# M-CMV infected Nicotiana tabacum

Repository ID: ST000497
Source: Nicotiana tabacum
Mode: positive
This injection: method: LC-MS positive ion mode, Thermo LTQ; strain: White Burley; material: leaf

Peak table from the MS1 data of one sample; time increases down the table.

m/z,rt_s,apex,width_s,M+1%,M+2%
942.7,306,2.5e4,6,-,-
698.6,306,2.4e4,5,-,-
940.2,306,2.4e4,4,-,-
697.4,306,2.1e4,4,-,-
738.8,306,2.1e4,7,-,-
578.5,306,2.1e4,6,-,-
964.0,306,2.1e4,4,89,-
882.9,306,2.1e4,11,-,-
729.3,306,2.0e4,5,-,-
752.8,306,1.9e4,5,-,-
709.6,306,1.9e4,4,-,-
908.7,306,1.9e4,12,-,-
934.7,306,1.8e4,5,-,-
886.7,306,1.8e4,10,-,-
731.6,306,1.5e4,8,-,-
918.7,306,1.4e4,3,-,-
895.9,306,1.4e4,15,-,-
359.5,306,7.2e4,2,-,-
381.4,306,7.1e4,2,37,-
955.1,306,3.6e4,3,-,-
528.7,306,2.9e4,7,-,-
527.6,306,2.9e4,5,-,-
583.6,306,2.7e4,4,-,-
609.6,306,2.7e4,3,-,-
728.6,306,2.4e4,10,-,-
572.7,306,2.1e4,5,-,-
893.8,306,2.1e4,9,-,-
320.4,306,2.1e4,6,-,-
968.9,306,2.0e4,3,-,-
581.6,306,2.0e4,10,-,-
930.6,306,1.9e4,5,-,-
727.4,306,1.8e4,8,-,-
749.6,306,1.7e4,4,-,-
770.4,306,1.7e4,9,-,-
993.5,306,1.7e4,4,-,-
870.0,306,1.5e4,4,-,-
312.5,306,8.0e4,2,-,-
994.5,306,3.1e4,2,-,-
708.5,306,2.3e4,8,-,-
925.3,306,2.1e4,3,-,-
812.6,306,1.8e4,3,-,-
726.3,306,1.6e4,4,-,-
718.8,307,2.8e4,3,-,-
858.4,307,2.6e4,4,-,-
667.5,307,2.3e4,3,-,-
732.6,307,2.2e4,3,-,-
862.3,307,2.2e4,2,-,-
907.7,307,2.1e4,9,-,-
403.5,307,2.1e4,4,-,-
682.5,307,1.9e4,6,-,-
441.5,307,5.3e4,1,30,-
511.4,307,3.0e4,4,-,-
880.8,307,2.9e4,8,-,-
254.2,307,2.6e4,3,-,-
577.5,307,2.5e4,4,-,-
696.1,307,2.3e4,11,-,-
269.3,307,2.2e4,3,-,-
885.7,307,2.2e4,12,-,-
776.2,307,2.1e4,2,-,-
579.5,307,1.9e4,6,-,-
608.7,307,1.9e4,10,-,-
319.4,307,1.8e4,4,-,-
758.8,307,1.8e4,6,-,-
616.4,307,1.8e4,5,-,-
791.8,307,1.8e4,10,-,-
237.2,307,1.7e4,3,-,-
596.3,307,1.6e4,6,-,-
294.3,308,8.4e4,2,-,-
760.1,308,4.2e4,3,-,-
354.4,308,3.9e4,3,-,-
751.0,308,3.8e4,3,-,-
351.4,308,3.8e4,7,-,-
295.3,308,3.6e4,5,-,-
369.5,308,3.3e4,4,-,-
364.4,308,3.2e4,3,-,-
149.1,308,3.2e4,2,-,-
446.4,308,3.1e4,5,45,-
435.4,308,2.5e4,3,-,-
466.5,308,2.4e4,3,-,-
506.4,308,2.4e4,2,-,-
873.7,308,2.1e4,5,-,-
941.6,308,2.1e4,3,-,-
453.5,308,2.0e4,3,-,-
734.7,308,2.0e4,5,-,-
122.2,308,1.9e4,8,-,-
849.9,308,1.8e4,5,-,-
797.9,308,1.8e4,5,79,-
488.4,308,1.7e4,8,-,-
949.0,308,1.7e4,3,-,-
495.5,308,1.6e4,10,-,-
896.7,308,1.5e4,4,-,-
415.4,308,8.0e4,2,31,-
866.9,308,3.4e4,4,47,-
749.1,308,3.2e4,2,-,-
751.9,308,3.2e4,4,-,-
746.9,308,2.9e4,3,-,-
748.0,308,2.7e4,4,-,-
231.2,308,2.6e4,4,-,-
904.3,308,2.5e4,3,-,-
253.3,308,1.9e4,6,-,-
706.5,308,1.7e4,4,-,-
802.4,308,1.7e4,7,-,-
935.7,308,1.6e4,15,-,-
785.6,308,1.6e4,5,-,-
940.8,308,1.6e4,8,-,-
856.4,308,1.4e4,4,-,-
338.3,309,7.6e4,3,-,-
799.8,309,4.6e4,2,72,29
217.2,309,4.2e4,3,-,-
794.1,309,4.1e4,3,35,-
816.8,309,3.9e4,2,-,-
780.7,309,3.0e4,7,-,-
757.9,309,2.7e4,5,-,-
239.2,309,2.7e4,3,-,-
589.6,309,2.2e4,5,-,-
753.5,309,2.1e4,9,-,-
814.9,309,2.1e4,7,-,-
664.9,309,2.0e4,3,-,-
663.7,309,2.0e4,6,-,-
921.5,309,1.8e4,2,-,-
918.2,309,1.8e4,3,73,-
595.5,309,1.6e4,3,-,-
796.1,309,1.6e4,4,-,-
531.6,309,1.6e4,5,-,-
599.7,309,1.6e4,2,-,-
857.7,309,1.5e4,3,-,-
374.5,309,6.8e4,2,-,-
306.3,309,6.4e4,2,34,-
673.5,309,4.0e4,4,-,-
913.1,309,3.0e4,3,-,-
964.7,309,2.1e4,2,-,-
512.6,309,2.1e4,6,-,-
992.3,309,2.0e4,4,-,-
656.7,309,1.8e4,5,-,-
775.7,309,1.7e4,14,-,-
475.4,309,1.5e4,2,-,-
251.3,309,1.5e4,14,-,-
401.5,309,1.4e4,7,-,-
617.5,309,6.0e4,2,41,28
612.2,309,5.6e4,2,42,25
90.9,309,3.1e4,25,-,-
769.5,309,2.7e4,14,-,-
200.2,309,1.7e4,9,-,-
701.6,310,7.2e4,2,36,24
513.4,310,3.2e4,4,-,-
423.4,310,3.1e4,3,39,-
456.7,310,2.7e4,2,-,-
258.2,310,2.3e4,2,-,-
418.2,310,2.2e4,2,-,-
696.6,310,2.1e4,4,-,-
620.6,310,2.0e4,7,-,-
712.4,310,2.0e4,9,-,-
955.9,310,1.7e4,4,-,-
454.6,310,1.7e4,8,-,-
405.5,310,1.5e4,3,-,-
966.3,310,1.4e4,6,-,-
491.7,310,5.1e4,2,45,-
489.7,310,4.7e4,2,-,-
490.7,310,4.3e4,2,-,-
530.7,310,3.0e4,5,-,-
699.9,310,2.8e4,5,-,-
977.1,310,2.5e4,5,84,-
455.6,310,2.4e4,5,-,-
443.3,310,2.4e4,3,-,-
966.8,310,2.1e4,4,68,-
389.4,310,1.8e4,12,-,-
712.8,310,1.7e4,5,-,-
457.7,310,1.5e4,2,-,-
998.6,310,1.5e4,5,-,-
402.3,310,1.4e4,9,-,-
480.7,311,6.8e4,2,43,-
768.5,311,4.5e4,8,-,-
404.4,311,3.0e4,3,-,-
496.7,311,2.4e4,3,-,-
828.7,311,2.2e4,4,-,-
666.4,311,2.1e4,7,-,-
744.9,311,2.0e4,3,-,-
762.8,311,1.9e4,3,-,-
822.3,311,1.8e4,3,-,-
611.6,311,1.7e4,5,-,-
874.9,311,1.6e4,8,-,-
959.7,311,1.5e4,2,-,-
293.2,311,4.5e4,2,-,-
677.6,311,3.8e4,3,-,-
655.7,311,3.0e4,5,-,-
717.6,311,2.7e4,5,-,-
500.6,311,2.6e4,2,-,-
665.3,311,2.6e4,2,-,-
635.5,311,2.5e4,10,50,-
638.6,311,2.4e4,9,-,-
733.7,311,2.2e4,7,-,-
915.8,311,1.8e4,6,-,-
914.3,311,1.8e4,4,-,-
680.6,311,1.8e4,8,66,-
574.1,311,1.6e4,4,-,-
904.8,311,1.6e4,7,-,-
925.4,311,1.6e4,2,-,-
840.9,311,1.5e4,14,-,-
871.9,311,1.5e4,5,-,-
690.7,311,1.5e4,3,-,-
766.9,311,1.4e4,11,-,-
387.4,311,7.2e4,2,21,-
409.4,311,4.9e4,2,27,-
721.7,311,2.7e4,3,-,-
829.7,311,2.0e4,5,-,-
547.7,311,2.0e4,4,-,-
464.3,311,1.7e4,6,-,-
626.5,311,1.7e4,3,-,-
612.7,311,1.6e4,3,-,-
294.2,312,6.8e4,2,-,-
516.6,312,6.7e4,3,53,-
332.3,312,6.1e4,7,-,-
482.8,312,4.1e4,2,-,-
743.6,312,3.2e4,2,-,-
937.9,312,2.5e4,7,-,-
590.8,312,2.0e4,6,-,-
732.7,312,2.0e4,5,-,-
838.7,312,2.0e4,7,-,-
832.5,312,1.9e4,7,-,-
651.5,312,1.7e4,7,-,-
229.3,312,1.6e4,8,-,-
223.2,312,1.6e4,8,-,-
812.9,312,1.6e4,4,-,-
779.7,312,1.5e4,5,-,-
758.4,312,1.5e4,6,-,-
283.4,312,1.5e4,2,-,-
682.2,312,7.7e4,2,-,-
368.6,312,6.3e4,2,-,-
310.3,312,5.4e4,2,-,-
265.3,312,5.2e4,2,-,-
309.3,312,5.0e4,4,-,-
773.8,312,4.3e4,6,79,-
370.4,312,3.7e4,2,-,-
266.2,312,3.6e4,1,-,-
245.2,312,3.2e4,2,-,-
243.5,312,2.3e4,2,-,-
730.7,312,2.2e4,3,59,-
824.5,312,2.0e4,4,-,-
936.8,312,1.7e4,2,-,-
228.3,312,1.6e4,5,-,-
697.7,312,1.6e4,9,-,-
931.7,312,1.6e4,3,-,-
737.1,312,1.5e4,7,-,-
573.5,312,1.5e4,3,-,-
971.0,313,2.7e4,2,-,-
880.5,313,2.4e4,6,-,-
263.4,313,2.2e4,4,-,-
521.2,313,2.2e4,4,-,-
216.2,313,2.1e4,10,-,-
802.8,313,1.9e4,4,-,-
878.5,313,1.9e4,6,-,-
889.6,313,1.8e4,7,-,-
896.9,313,1.7e4,14,-,-
996.8,313,1.6e4,3,-,-
814.3,313,1.6e4,4,-,-
898.9,313,1.6e4,3,-,-
933.7,313,1.5e4,12,-,-
784.2,313,1.4e4,5,-,-
451.6,313,1.4e4,5,-,-
981.0,313,8.0e4,2,50,23
667.2,313,3.2e4,5,-,-
354.4,313,2.8e4,3,-,-
923.9,313,2.2e4,3,-,-
319.3,313,2.1e4,4,-,-
299.4,313,2.1e4,2,-,-
974.7,313,1.7e4,9,-,-
756.5,313,1.6e4,7,-,-
458.3,313,1.6e4,2,-,-
858.7,313,1.6e4,4,-,-
980.2,314,5.3e4,2,-,-
727.2,314,4.6e4,2,-,-
550.5,314,4.0e4,2,-,-
457.4,314,2.3e4,2,-,-
853.1,314,1.5e4,4,-,-
992.6,314,1.5e4,2,-,-
726.6,314,1.5e4,5,-,-
343.4,314,6.0e4,2,-,-
344.3,314,5.4e4,2,-,-
649.4,314,5.3e4,1,-,-
376.2,314,5.2e4,2,-,-
397.0,314,4.6e4,1,-,-
398.3,314,3.4e4,3,-,-
382.5,314,3.3e4,2,-,-
383.4,314,2.5e4,4,-,-
866.8,314,2.3e4,6,-,-
773.0,314,2.2e4,5,-,-
985.9,314,2.1e4,14,-,-
904.1,314,2.1e4,4,-,-
357.4,314,2.0e4,13,-,-
601.5,314,1.7e4,5,-,-
631.3,314,1.7e4,3,-,-
300.4,314,1.6e4,10,-,-
902.0,314,1.5e4,2,-,-
152.2,314,1.4e4,11,-,-
683.3,315,4.9e4,3,-,-
375.5,315,4.1e4,2,-,-
684.2,315,3.8e4,3,-,-
321.5,315,2.8e4,2,-,-
437.5,315,1.9e4,3,-,-
363.4,315,1.7e4,9,-,-
974.1,315,1.5e4,4,-,-
719.4,315,1.5e4,4,-,-
677.5,315,4.8e4,3,59,-
413.4,315,2.3e4,9,-,-
623.6,315,1.6e4,15,-,-
630.2,315,1.5e4,3,-,-
294.3,315,6.0e4,2,-,-
316.4,315,3.5e4,2,-,-
540.7,315,2.4e4,3,-,-
755.7,315,2.3e4,1,67,-
695.7,315,2.2e4,1,-,-
900.0,315,2.1e4,2,89,-
976.0,315,1.8e4,3,-,-
989.0,315,1.6e4,2,-,-
781.8,315,1.5e4,9,-,-
445.4,315,1.4e4,4,-,-
667.4,316,6.1e4,3,45,-
856.7,316,5.1e4,5,57,-
761.6,316,5.1e4,1,-,-
674.7,316,3.8e4,4,-,-
356.3,316,3.7e4,3,-,-
483.5,316,1.8e4,5,-,-
759.7,316,1.7e4,6,-,-
902.9,316,1.6e4,4,-,-
892.7,316,1.4e4,7,-,-
666.4,316,7.7e4,2,-,-
856.5,316,4.8e4,3,62,-
864.8,316,2.2e4,2,-,-
478.3,316,2.1e4,3,-,-
197.3,316,2.0e4,5,-,-
665.7,316,2.0e4,4,-,-
874.9,316,1.6e4,4,-,-
764.8,316,1.5e4,7,-,-
673.6,317,4.3e4,3,-,-
963.0,317,2.5e4,2,-,-
883.4,317,1.9e4,3,-,-
957.5,317,1.7e4,7,-,-
411.5,317,1.6e4,16,-,-
936.9,317,1.6e4,3,-,-
718.6,317,1.6e4,6,-,-
983.1,317,1.5e4,5,-,-
355.3,317,4.3e4,5,-,-
886.9,317,2.2e4,16,-,-
681.8,317,2.1e4,5,-,-
791.9,317,1.6e4,5,-,-
650.4,317,1.5e4,6,-,-
698.3,318,7.0e4,3,-,-
527.7,318,3.2e4,2,-,-
898.8,318,2.4e4,4,-,-
738.5,318,2.3e4,8,-,-
865.9,318,2.0e4,7,-,-
921.0,318,1.9e4,2,-,-
790.9,318,1.9e4,14,-,-
373.4,318,1.8e4,19,-,-
375.5,318,1.6e4,2,-,-
759.0,318,1.6e4,2,-,-
613.7,318,1.6e4,15,-,-
958.0,318,1.5e4,4,-,-
863.8,318,3.1e4,4,-,-
881.1,318,1.9e4,6,-,-
709.6,318,1.5e4,5,-,-
536.4,318,1.5e4,7,-,-
269.3,319,8.1e4,2,28,-
393.4,319,5.4e4,2,-,-
832.7,319,5.2e4,2,52,-
337.6,319,4.6e4,3,-,-
897.8,319,2.6e4,3,-,-
910.7,319,2.4e4,2,-,-
953.7,319,2.2e4,5,-,-
792.6,319,2.2e4,3,-,-
939.1,319,2.2e4,4,-,-
654.8,319,2.2e4,4,-,-
906.7,319,2.1e4,12,-,-
996.7,319,1.7e4,6,-,-
495.7,319,1.6e4,2,-,-
964.7,319,1.6e4,4,-,-
990.1,319,1.5e4,4,-,-
927.0,319,1.5e4,8,-,-
535.5,319,1.5e4,4,-,-
924.8,319,1.5e4,8,-,-
743.6,319,8.1e4,2,46,27
327.4,319,5.0e4,3,-,-
619.6,319,3.2e4,2,-,-
618.5,319,3.1e4,2,-,-
601.5,319,3.1e4,3,-,-
739.3,319,3.0e4,5,-,-
637.6,319,2.9e4,3,-,-
553.7,319,2.8e4,3,-,-
600.7,319,2.6e4,5,-,-
869.9,319,2.2e4,4,82,-
626.7,319,2.2e4,4,-,-
556.3,319,2.1e4,1,-,-
858.7,319,2.1e4,12,-,-
583.5,319,2.1e4,4,-,-
949.9,319,1.9e4,4,-,-
621.6,319,1.8e4,6,-,-
513.5,319,1.7e4,6,-,-
763.9,319,1.6e4,5,-,-
407.3,319,1.5e4,5,-,-
948.0,319,1.5e4,9,-,-
